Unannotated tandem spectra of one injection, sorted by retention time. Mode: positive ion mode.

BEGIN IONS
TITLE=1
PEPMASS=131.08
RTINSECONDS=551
78.9996 33
85.0766 818
88.0048 999
89.9406 54
97.0099 477
98.0480 164
107.9507 37
115.9644 187
116.9719 41
END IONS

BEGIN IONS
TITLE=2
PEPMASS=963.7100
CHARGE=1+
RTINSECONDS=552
127.1118 251
327.2529 786
349.2346 649
493.3496 999
END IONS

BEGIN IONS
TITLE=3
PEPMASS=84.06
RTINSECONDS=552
84.0450 999
84.0563 760
84.0643 462
84.0813 96
END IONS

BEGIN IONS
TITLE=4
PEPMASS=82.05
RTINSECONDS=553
81.0454 329
82.0486 448
82.0532 999
82.0658 768
END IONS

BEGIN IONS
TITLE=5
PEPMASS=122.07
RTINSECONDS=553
81.0453 255
82.0531 209
95.0608 170
105.0449 33
122.0715 999
END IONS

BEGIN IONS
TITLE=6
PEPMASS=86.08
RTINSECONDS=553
85.0765 246
86.0373 75
86.0434 522
86.0606 438
86.0735 141
86.0798 774
86.0844 999
86.0968 195
END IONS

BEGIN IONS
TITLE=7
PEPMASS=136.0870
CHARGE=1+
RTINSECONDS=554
82.0654 17
83.0608 23
93.0453 15
95.0609 447
96.0686 226
107.0608 18
109.0764 292
119.0607 31
136.0869 999
END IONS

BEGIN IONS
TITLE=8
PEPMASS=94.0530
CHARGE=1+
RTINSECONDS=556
75.9307 200
94.0530 999
END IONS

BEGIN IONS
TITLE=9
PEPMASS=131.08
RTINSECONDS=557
85.0766 770
88.0047 999
89.9406 130
97.0102 354
98.0481 145
106.0152 32
113.9633 34
115.9645 239
116.9718 36
END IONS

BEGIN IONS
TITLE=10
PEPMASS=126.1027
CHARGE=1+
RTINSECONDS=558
82.0658 86
83.0609 63
84.0562 225
84.0813 70
85.0766 404
86.0844 153
98.0717 39
99.0920 48
109.0764 520
126.1027 999
END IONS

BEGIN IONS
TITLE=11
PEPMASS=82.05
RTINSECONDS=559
81.0453 425
82.0486 675
82.0532 999
82.0657 836
END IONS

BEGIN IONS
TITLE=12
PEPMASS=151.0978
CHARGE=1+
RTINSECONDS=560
83.0610 51
84.0564 58
107.0860 110
109.0652 48
109.0762 81
110.0716 420
111.0795 644
124.0870 147
134.0713 86
151.0978 999
END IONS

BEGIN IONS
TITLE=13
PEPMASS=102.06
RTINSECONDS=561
84.0813 999
END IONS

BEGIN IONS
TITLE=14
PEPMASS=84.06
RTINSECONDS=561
83.0608 8
84.0450 907
84.0562 999
84.0640 465
84.0813 127
END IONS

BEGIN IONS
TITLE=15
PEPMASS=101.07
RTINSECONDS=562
81.0320 23
83.0497 239
84.0686 172
84.0815 200
86.0848 27
89.0025 47
101.0714 999
END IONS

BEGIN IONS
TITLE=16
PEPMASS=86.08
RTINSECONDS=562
85.0766 204
86.0373 109
86.0435 507
86.0606 365
86.0799 721
86.0845 999
86.0969 144
END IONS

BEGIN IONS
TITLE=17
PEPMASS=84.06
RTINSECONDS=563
83.0610 8
84.0450 879
84.0563 999
84.0643 423
84.0812 124
END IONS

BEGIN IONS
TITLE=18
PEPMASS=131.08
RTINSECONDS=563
78.9997 43
85.0766 797
88.0048 999
89.9405 51
97.0100 199
97.0763 32
98.0478 190
98.0843 33
107.9512 59
115.9641 184
END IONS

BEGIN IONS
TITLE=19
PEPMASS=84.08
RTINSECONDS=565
83.0610 9
84.0450 966
84.0563 999
84.0643 484
84.0814 152
END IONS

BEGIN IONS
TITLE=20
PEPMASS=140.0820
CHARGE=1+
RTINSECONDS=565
82.0657 90
97.0766 110
98.0718 999
99.0558 315
99.0921 96
116.9722 307
122.0715 427
123.0553 70
123.0919 175
140.0819 588
END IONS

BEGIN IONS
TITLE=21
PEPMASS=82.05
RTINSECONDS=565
81.0454 371
82.0486 759
82.0532 966
82.0657 999
END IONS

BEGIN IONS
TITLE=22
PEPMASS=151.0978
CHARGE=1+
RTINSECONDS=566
83.0609 59
84.0561 43
107.0859 78
109.0650 32
109.0762 81
110.0716 401
111.0794 616
124.0872 134
134.0712 92
151.0978 999
END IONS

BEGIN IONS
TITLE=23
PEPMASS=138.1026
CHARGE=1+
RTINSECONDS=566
80.0501 77
82.0657 57
83.0608 85
94.0655 56
95.0608 138
96.0561 130
97.0764 399
111.0920 66
121.0763 297
138.1025 999
END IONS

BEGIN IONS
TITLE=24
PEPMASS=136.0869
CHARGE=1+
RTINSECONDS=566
82.0657 17
83.0608 17
95.0609 457
96.0687 262
109.0763 307
119.0605 102
136.0870 999
END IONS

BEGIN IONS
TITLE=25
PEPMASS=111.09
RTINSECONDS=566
78.9995 17
84.0813 12
88.0048 305
94.0655 38
96.0559 11
96.0686 14
97.0099 86
111.0920 999
END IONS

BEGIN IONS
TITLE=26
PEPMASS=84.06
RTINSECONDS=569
83.0611 7
84.0450 919
84.0563 999
84.0644 461
84.0813 145
END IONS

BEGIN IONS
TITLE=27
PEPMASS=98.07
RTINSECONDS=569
77.9991 12
81.0453 172
81.0530 48
83.0563 12
87.0045 54
90.9483 8
98.0718 999
END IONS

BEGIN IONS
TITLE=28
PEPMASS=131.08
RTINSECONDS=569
85.0766 999
87.0049 49
88.0048 988
89.9404 153
97.0100 381
98.0479 246
98.0841 39
107.9508 56
115.9643 267
121.9668 40
END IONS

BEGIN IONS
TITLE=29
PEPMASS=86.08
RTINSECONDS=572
85.0766 212
86.0061 12
86.0374 111
86.0436 502
86.0606 410
86.0799 647
86.0845 999
86.0968 127
END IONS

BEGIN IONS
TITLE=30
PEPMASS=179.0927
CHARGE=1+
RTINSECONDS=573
95.0609 165
120.0559 33
137.0822 999
179.0927 193
END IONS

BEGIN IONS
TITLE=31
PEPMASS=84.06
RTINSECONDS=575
83.0611 8
84.0450 851
84.0563 999
84.0644 447
84.0814 136
END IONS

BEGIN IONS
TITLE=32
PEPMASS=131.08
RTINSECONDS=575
85.0766 999
86.0616 50
88.0048 673
89.9404 103
97.0101 199
98.0480 274
107.9511 75
115.9649 171
116.9725 63
121.9664 66
END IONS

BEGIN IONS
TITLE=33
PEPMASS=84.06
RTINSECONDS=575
83.0608 16
84.0450 963
84.0563 999
84.0643 488
84.0814 131
END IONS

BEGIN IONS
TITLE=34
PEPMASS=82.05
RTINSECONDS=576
81.0453 312
82.0427 136
82.0486 631
82.0532 999
82.0657 932
END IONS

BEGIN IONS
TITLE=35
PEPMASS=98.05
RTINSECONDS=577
77.9994 124
79.0551 33
81.0455 749
81.0533 268
81.0708 45
83.0501 31
83.0566 70
87.0047 231
98.0480 999
END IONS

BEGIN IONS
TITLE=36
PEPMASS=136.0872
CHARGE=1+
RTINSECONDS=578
83.0609 26
92.0625 20
93.0450 18
95.0610 460
96.0687 202
109.0763 314
117.0701 124
118.0779 108
119.0609 66
136.0870 999
END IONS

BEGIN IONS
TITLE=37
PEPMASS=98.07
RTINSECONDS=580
81.0453 175
87.0047 43
98.0718 999
END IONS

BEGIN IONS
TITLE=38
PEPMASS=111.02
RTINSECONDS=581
78.9995 44
83.0608 39
84.0814 37
88.0047 999
94.0656 142
96.0561 48
96.0686 48
97.0100 223
END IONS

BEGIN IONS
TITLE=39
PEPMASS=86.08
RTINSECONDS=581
85.0765 267
86.0373 60
86.0435 418
86.0606 450
86.0799 756
86.0845 999
86.0968 215
END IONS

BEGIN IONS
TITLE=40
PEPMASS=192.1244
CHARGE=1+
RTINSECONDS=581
109.0763 234
110.0714 311
111.0794 177
112.0871 218
149.0822 159
150.1026 181
151.0978 467
152.1057 150
175.0977 323
192.1243 999
END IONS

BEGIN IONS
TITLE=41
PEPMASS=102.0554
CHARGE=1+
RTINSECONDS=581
84.0529 843
84.0814 999
91.0012 470
94.9427 497
102.0559 563
END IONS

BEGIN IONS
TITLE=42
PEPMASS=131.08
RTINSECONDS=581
85.0766 632
88.0048 999
89.9404 60
97.0101 382
98.0478 233
107.9508 67
115.9643 251
116.9720 31
END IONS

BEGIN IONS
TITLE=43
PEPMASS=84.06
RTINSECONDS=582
83.0612 14
84.0450 860
84.0562 999
84.0641 451
84.0813 142
END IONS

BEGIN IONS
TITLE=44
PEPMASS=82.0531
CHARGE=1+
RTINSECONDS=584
81.0453 477
82.0486 615
82.0532 999
82.0657 741
END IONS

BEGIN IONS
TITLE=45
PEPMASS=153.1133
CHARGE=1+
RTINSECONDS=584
85.0765 69
95.0608 170
109.0763 34
110.0715 107
111.0802 58
111.0919 222
112.0872 999
123.0796 38
136.0869 285
153.1134 510
END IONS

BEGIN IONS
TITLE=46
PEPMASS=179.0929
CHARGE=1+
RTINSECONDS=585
95.0608 168
120.0558 30
137.0822 999
161.0819 34
179.0927 193
END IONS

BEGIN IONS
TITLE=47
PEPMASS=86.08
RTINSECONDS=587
85.0765 276
86.0373 111
86.0436 365
86.0606 360
86.0798 679
86.0845 999
86.0968 190
END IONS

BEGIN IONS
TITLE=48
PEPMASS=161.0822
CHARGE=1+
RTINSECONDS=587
79.0297 259
93.0452 359
95.0609 65
96.0447 99
119.0604 74
120.0558 879
121.0635 237
133.0650 65
134.0714 183
161.0823 999
END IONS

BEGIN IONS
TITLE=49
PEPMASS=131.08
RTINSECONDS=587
78.9993 55
85.0766 793
88.0048 999
89.9407 81
97.0099 380
98.0479 230
107.0598 32
107.9509 48
115.9642 286
121.9668 36
END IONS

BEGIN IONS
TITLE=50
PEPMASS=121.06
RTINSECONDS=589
81.0453 999
93.0704 104
121.0639 814
END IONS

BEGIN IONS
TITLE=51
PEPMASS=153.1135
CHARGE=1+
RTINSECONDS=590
83.0497 45
85.0767 70
95.0608 123
97.0651 42
110.0716 106
111.0800 66
111.0920 187
112.0872 999
136.0870 291
153.1135 544
END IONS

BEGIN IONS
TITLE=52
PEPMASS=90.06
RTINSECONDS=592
78.9995 58
84.9462 57
87.0045 112
88.0047 999
END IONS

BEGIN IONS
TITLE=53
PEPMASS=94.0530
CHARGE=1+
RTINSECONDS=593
93.0452 286
94.0414 295
94.0530 524
94.0655 999
END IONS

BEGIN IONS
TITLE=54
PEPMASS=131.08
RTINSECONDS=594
78.9996 68
85.0765 655
88.0048 999
89.0715 33
89.9405 175
97.0101 338
98.0478 139
98.0846 33
115.9643 193
116.9722 43
END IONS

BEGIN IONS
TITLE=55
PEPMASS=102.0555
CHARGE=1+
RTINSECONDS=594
80.0640 561
84.0813 999
END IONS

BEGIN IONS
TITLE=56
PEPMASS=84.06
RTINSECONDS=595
83.0610 16
84.0450 918
84.0563 999
84.0643 449
84.0813 169
END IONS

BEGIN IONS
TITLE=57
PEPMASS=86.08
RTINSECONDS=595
85.0766 235
86.0373 108
86.0436 600
86.0606 413
86.0736 129
86.0799 672
86.0845 999
86.0966 146
END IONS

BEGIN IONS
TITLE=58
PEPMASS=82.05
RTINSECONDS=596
77.9178 42
82.0486 499
82.0532 999
END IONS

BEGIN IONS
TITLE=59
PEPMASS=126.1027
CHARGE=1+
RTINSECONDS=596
82.0658 102
83.0609 58
84.0562 259
84.0813 77
85.0403 33
85.0766 422
86.0843 191
99.0920 31
109.0763 482
126.1027 999
END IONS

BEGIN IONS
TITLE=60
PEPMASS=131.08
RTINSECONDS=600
78.9997 31
85.0766 450
88.0048 999
89.9402 39
97.0098 267
98.0479 133
115.9645 172
116.9723 41
END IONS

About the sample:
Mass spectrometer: Q Exactive
Study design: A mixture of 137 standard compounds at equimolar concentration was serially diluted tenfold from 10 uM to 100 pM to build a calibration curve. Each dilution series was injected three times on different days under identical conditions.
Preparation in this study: 137 standards mixed equimolar at 10 uM, serial 1:10 dilutions to 100 pM; analysed on a Q Exactive, injected in triplicate on different days.
Method: Q Exactive
Run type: standard
Material: mixture of 137 standard compounds
Dose: 1 uM
Dataset: 137 Standarts QE No Background
